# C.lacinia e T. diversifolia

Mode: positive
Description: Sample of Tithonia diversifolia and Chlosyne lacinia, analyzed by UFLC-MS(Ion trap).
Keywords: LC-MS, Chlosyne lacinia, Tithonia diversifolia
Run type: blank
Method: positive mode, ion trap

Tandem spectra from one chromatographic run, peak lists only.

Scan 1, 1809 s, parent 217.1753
159.055[100%]
175.068[59%]
176.055[27%]
193.081[64%]

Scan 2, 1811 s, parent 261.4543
171.177[9%]
189.055[58%]
197.145[6%]
199.179[100%]
201.148[71%]
214.963[54%]
215.204[44%]
217.117[26%]
220.866[23%]
243.251[23%]

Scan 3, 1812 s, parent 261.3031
147.179[19%]
173.148[22%]
190.148[39%]
197.242[32%]
201.068[52%]
202.117[9%]
203.116[3%]
215.182[74%]
216.135[1%]
218.273[7%]
238.054[13%]
243.135[100%]

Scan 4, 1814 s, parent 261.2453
173.019[4%]
183.210[23%]
203.075[25%]
215.059[36%]
238.179[13%]
242.273[23%]
243.113[100%]
243.222[15%]

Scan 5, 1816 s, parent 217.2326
81.126[23%]
148.211[47%]
172.085[52%]
175.028[35%]
193.242[49%]
196.712[100%]

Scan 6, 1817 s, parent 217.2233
156.086[14%]
174.987[100%]
189.211[23%]
193.044[22%]
193.898[11%]

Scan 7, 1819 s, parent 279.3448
149.117[43%]
161.086[4%]
173.117[2%]
191.132[2%]
201.116[9%]
205.114[19%]
207.211[2%]
219.132[100%]
242.951[2%]

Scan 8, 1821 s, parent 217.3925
176.086[76%]
177.057[23%]
189.238[16%]
195.054[100%]

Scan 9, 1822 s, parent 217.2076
174.180[40%]
175.008[42%]
176.104[100%]
193.059[91%]
201.798[5%]

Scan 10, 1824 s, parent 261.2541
135.148[6%]
176.023[15%]
199.085[20%]
215.208[100%]
217.179[6%]
243.168[59%]

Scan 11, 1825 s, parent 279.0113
149.106[24%]
167.117[4%]
173.148[4%]
201.132[7%]
205.177[13%]
210.023[7%]
210.992[3%]
219.166[100%]
221.049[2%]
223.117[4%]
233.898[9%]
255.145[1%]
255.929[5%]

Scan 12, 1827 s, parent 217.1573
81.111[5%]
111.148[43%]
157.148[15%]
175.117[100%]
176.054[63%]
197.992[84%]

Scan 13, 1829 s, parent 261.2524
112.054[25%]
145.086[8%]
146.117[22%]
163.179[14%]
169.176[4%]
178.145[5%]
199.177[10%]
201.125[17%]
215.161[64%]
225.211[37%]
233.180[32%]
238.117[8%]
243.142[100%]

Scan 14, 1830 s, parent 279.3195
149.125[60%]
150.180[5%]
190.086[6%]
191.119[3%]
201.057[9%]
204.148[3%]
205.119[16%]
219.117[100%]
219.269[5%]
232.970[5%]
237.211[4%]
238.148[4%]
240.992[4%]
252.899[2%]

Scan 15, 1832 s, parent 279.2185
149.124[54%]
163.210[1%]
167.180[3%]
176.117[4%]
183.118[5%]
201.129[24%]
204.804[7%]
205.133[16%]
219.112[100%]
233.228[8%]
240.898[3%]
261.179[8%]

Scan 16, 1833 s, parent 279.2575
118.054[4%]
149.139[24%]
173.148[1%]
201.096[6%]
204.085[5%]
205.133[15%]
211.023[2%]
219.125[100%]
233.076[4%]
260.272[1%]
261.292[6%]

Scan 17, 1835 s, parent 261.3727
143.086[44%]
187.242[54%]
215.233[46%]
217.179[46%]
234.992[41%]
243.241[100%]

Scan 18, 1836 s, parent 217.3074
81.176[49%]
91.084[14%]
134.961[100%]
176.052[26%]

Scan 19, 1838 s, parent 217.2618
81.110[5%]
148.086[100%]
175.132[20%]

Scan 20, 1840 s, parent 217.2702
99.084[10%]
147.031[2%]
175.117[43%]
175.987[96%]
176.141[36%]
193.863[100%]
199.180[98%]
201.211[29%]

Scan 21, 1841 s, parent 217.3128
81.114[100%]
139.148[41%]
176.085[20%]
177.107[93%]

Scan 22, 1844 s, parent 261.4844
173.211[13%]
201.136[70%]
215.100[92%]
215.241[37%]
219.961[26%]
224.958[8%]
233.148[43%]
243.132[100%]
243.219[15%]

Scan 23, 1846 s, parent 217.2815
147.177[14%]
176.055[39%]
177.161[100%]
201.086[24%]

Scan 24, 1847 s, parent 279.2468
149.162[50%]
169.211[6%]
173.121[4%]
177.148[1%]
194.055[12%]
201.140[41%]
205.081[36%]
210.869[4%]
219.144[100%]
240.179[2%]
242.867[3%]
261.272[3%]
261.991[2%]

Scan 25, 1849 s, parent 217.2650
81.113[54%]
174.898[91%]
176.961[100%]

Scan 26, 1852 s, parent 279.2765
149.124[51%]
178.210[2%]
194.158[6%]
201.120[40%]
205.176[11%]
219.140[100%]
221.023[1%]
237.148[3%]
242.804[3%]
260.305[4%]
261.086[6%]
263.085[1%]

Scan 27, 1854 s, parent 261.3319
105.085[22%]
193.898[27%]
203.179[8%]
215.168[69%]
217.179[8%]
220.021[3%]
243.199[100%]

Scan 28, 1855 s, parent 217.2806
99.026[23%]
149.140[100%]
155.148[25%]
175.942[16%]
176.128[17%]
187.180[32%]
193.992[36%]

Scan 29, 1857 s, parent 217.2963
81.427[22%]
152.054[32%]
174.211[100%]
175.922[15%]

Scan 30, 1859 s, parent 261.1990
159.205[5%]
165.198[1%]
192.947[15%]
215.151[100%]
233.242[38%]
243.180[67%]

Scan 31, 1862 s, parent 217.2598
81.136[3%]
175.991[100%]
192.992[64%]

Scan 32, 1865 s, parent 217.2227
81.211[37%]
175.046[100%]
176.023[48%]
195.023[47%]

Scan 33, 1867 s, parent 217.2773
148.239[23%]
176.085[100%]
176.958[23%]
188.242[33%]

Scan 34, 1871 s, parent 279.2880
81.115[1%]
96.992[5%]
149.101[26%]
194.043[12%]
201.144[7%]
205.001[9%]
212.054[1%]
219.115[100%]
233.179[6%]
251.304[1%]
261.160[5%]

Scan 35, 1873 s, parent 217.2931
170.992[51%]
174.865[13%]
175.805[94%]
194.052[20%]
198.242[100%]
199.209[13%]

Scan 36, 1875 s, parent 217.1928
155.180[26%]
175.074[100%]
176.085[54%]
188.149[59%]
193.021[14%]

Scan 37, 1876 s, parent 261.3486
169.148[12%]
173.147[8%]
188.021[2%]
193.148[12%]
215.000[23%]
215.258[5%]
218.242[17%]
233.199[19%]
236.990[3%]
238.054[21%]
243.157[100%]
249.867[23%]

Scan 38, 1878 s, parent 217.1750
111.240[2%]
175.044[100%]

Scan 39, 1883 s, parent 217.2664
81.086[35%]
130.179[100%]
176.022[45%]

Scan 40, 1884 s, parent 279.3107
149.122[12%]
201.090[7%]
205.153[15%]
219.121[100%]
232.929[2%]
242.304[4%]
260.899[1%]

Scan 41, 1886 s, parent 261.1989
129.054[7%]
173.086[57%]
193.024[20%]
197.220[45%]
199.241[15%]
215.023[25%]
215.245[62%]
243.205[100%]

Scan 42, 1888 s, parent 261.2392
108.110[2%]
187.210[8%]
201.042[1%]
203.149[12%]
215.180[19%]
242.179[4%]
243.229[100%]

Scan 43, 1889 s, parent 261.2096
147.179[40%]
169.148[26%]
173.084[4%]
175.111[2%]
177.086[19%]
183.117[100%]
187.241[13%]
215.222[98%]
243.209[8%]

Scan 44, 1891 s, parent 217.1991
175.084[100%]
176.117[58%]
177.022[19%]
193.085[13%]
197.211[50%]

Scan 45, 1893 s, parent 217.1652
117.116[11%]
146.053[11%]
159.137[9%]
175.007[100%]

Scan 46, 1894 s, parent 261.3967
199.170[97%]
215.182[47%]
217.236[99%]
219.117[67%]
220.117[60%]
225.086[62%]
242.868[100%]
243.207[82%]
244.205[5%]

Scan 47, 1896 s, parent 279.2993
149.127[27%]
173.211[3%]
194.086[5%]
201.082[12%]
203.996[3%]
205.179[24%]
219.146[100%]
236.242[3%]
242.929[1%]
260.305[7%]

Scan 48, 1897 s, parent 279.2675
149.100[36%]
167.179[3%]
201.068[21%]
201.202[2%]
205.205[16%]
206.148[2%]
219.109[100%]
220.958[1%]
221.185[1%]
233.189[8%]
242.891[2%]
260.179[2%]

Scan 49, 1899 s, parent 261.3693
141.179[53%]
201.086[100%]
203.179[72%]
215.074[3%]
237.865[6%]
243.172[56%]
244.179[22%]

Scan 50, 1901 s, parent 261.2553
172.124[11%]
175.179[31%]
189.086[9%]
193.054[4%]
194.117[4%]
201.152[29%]
204.242[23%]
215.188[58%]
219.148[16%]
225.179[29%]
243.228[100%]

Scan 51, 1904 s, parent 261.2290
135.054[12%]
191.117[19%]
193.930[31%]
201.117[28%]
215.202[76%]
217.116[22%]
218.836[52%]
225.054[11%]
238.176[11%]
243.137[100%]

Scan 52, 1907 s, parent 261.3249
183.054[11%]
192.960[18%]
197.115[5%]
201.022[12%]
215.179[31%]
233.023[4%]
243.146[100%]

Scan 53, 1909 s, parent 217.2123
170.180[100%]
173.992[52%]
175.090[11%]
175.993[66%]
189.179[70%]

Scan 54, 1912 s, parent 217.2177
175.052[100%]
189.336[31%]
199.271[68%]

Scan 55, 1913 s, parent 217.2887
81.054[10%]
199.242[100%]

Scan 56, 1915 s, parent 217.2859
81.052[9%]
181.211[100%]

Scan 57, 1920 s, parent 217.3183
81.240[100%]
134.023[52%]
157.148[11%]
174.949[2%]
175.239[5%]

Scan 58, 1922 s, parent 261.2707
175.114[6%]
197.023[27%]
201.155[100%]
203.208[10%]
215.242[23%]
242.273[42%]
243.028[83%]
243.254[3%]

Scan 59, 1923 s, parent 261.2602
173.116[9%]
175.990[3%]
185.148[16%]
197.147[15%]
199.117[14%]
203.236[2%]
215.154[39%]
243.108[100%]

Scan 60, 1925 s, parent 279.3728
91.115[1%]
149.151[26%]
164.990[1%]
178.148[11%]
187.242[7%]
201.122[29%]
205.176[24%]
219.130[100%]
221.148[4%]
237.242[3%]
242.055[2%]
242.742[3%]
261.086[9%]
265.087[1%]

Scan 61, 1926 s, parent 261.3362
149.054[18%]
173.211[38%]
176.021[10%]
200.137[2%]
201.230[22%]
202.117[19%]
224.992[12%]
242.116[16%]
243.102[100%]

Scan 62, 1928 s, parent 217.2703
81.078[66%]
91.114[7%]
163.179[61%]
173.105[2%]
174.966[37%]
176.055[26%]
176.990[6%]
198.055[100%]

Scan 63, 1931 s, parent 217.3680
81.081[5%]
176.053[40%]
176.930[13%]
187.242[100%]

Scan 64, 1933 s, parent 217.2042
160.116[13%]
175.060[100%]
175.296[25%]
176.086[49%]

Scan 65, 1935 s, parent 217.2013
149.117[22%]
152.086[53%]
159.054[14%]
175.096[100%]
193.026[65%]
193.773[29%]

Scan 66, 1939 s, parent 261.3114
173.149[35%]
176.148[20%]
200.892[3%]
203.116[18%]
215.114[100%]
229.180[32%]
232.178[9%]
243.229[75%]

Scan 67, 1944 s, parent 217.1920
91.179[100%]
172.148[98%]
174.896[39%]

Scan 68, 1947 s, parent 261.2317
162.987[3%]
165.117[10%]
169.114[6%]
190.179[60%]
203.136[1%]
205.208[6%]
214.147[13%]
215.148[23%]
216.961[34%]
243.188[100%]
257.273[28%]

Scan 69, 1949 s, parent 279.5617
149.158[26%]
191.117[5%]
201.093[17%]
205.121[10%]
210.956[6%]
219.100[100%]
221.148[10%]
233.023[2%]
238.048[1%]

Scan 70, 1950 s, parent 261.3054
133.023[24%]
215.209[20%]
217.179[83%]
243.122[100%]

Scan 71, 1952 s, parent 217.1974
175.045[100%]
176.210[13%]
192.820[4%]
193.085[8%]

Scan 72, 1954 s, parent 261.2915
163.148[25%]
189.055[35%]
199.242[21%]
200.898[8%]
219.929[13%]
233.024[2%]
237.961[23%]
243.211[100%]

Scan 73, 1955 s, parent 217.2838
81.117[100%]
175.992[68%]
176.315[6%]

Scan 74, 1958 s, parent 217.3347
134.990[12%]
176.996[69%]
201.210[100%]

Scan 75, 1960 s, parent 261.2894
99.016[4%]
125.116[25%]
153.179[78%]
215.149[21%]
226.273[40%]
233.178[11%]
243.235[100%]

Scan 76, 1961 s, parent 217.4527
81.085[69%]
158.960[100%]
176.054[86%]

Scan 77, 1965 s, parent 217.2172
174.948[76%]
175.153[100%]
176.055[72%]
176.866[40%]

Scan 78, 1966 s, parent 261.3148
161.209[3%]
194.054[46%]
197.057[19%]
203.210[11%]
215.148[33%]
220.117[11%]
229.117[17%]
242.273[25%]
243.221[100%]

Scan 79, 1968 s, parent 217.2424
81.115[100%]
174.923[60%]

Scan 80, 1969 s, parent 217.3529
175.992[100%]
176.961[68%]
189.074[3%]

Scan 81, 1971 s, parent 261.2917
175.179[4%]
191.084[1%]
193.117[5%]
199.149[6%]
215.240[29%]
219.211[12%]
237.961[5%]
243.112[100%]

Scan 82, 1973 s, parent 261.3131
108.148[30%]
133.148[27%]
157.117[40%]
191.023[59%]
201.154[31%]
215.198[40%]
217.089[100%]
219.242[12%]
233.116[5%]

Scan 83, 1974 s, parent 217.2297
174.898[100%]
175.124[97%]
176.054[15%]
176.898[45%]

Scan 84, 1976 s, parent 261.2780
147.023[60%]
173.118[100%]
176.053[33%]
197.210[27%]
201.211[20%]
217.086[48%]
219.179[23%]
233.241[22%]
242.268[4%]
243.176[96%]

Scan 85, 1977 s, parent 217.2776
176.923[100%]

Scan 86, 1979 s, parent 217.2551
94.242[62%]
157.208[12%]
174.940[83%]
176.054[100%]

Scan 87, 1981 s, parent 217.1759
133.179[18%]
159.054[16%]
175.114[100%]
193.055[21%]

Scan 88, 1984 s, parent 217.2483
125.242[54%]
170.210[28%]
175.023[32%]
176.012[100%]
189.270[7%]

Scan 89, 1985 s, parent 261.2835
117.273[43%]
137.242[100%]
243.143[5%]
245.211[84%]

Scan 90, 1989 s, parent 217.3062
81.117[100%]
175.992[77%]

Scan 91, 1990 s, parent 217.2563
91.137[4%]
175.086[77%]
188.273[76%]
199.273[100%]
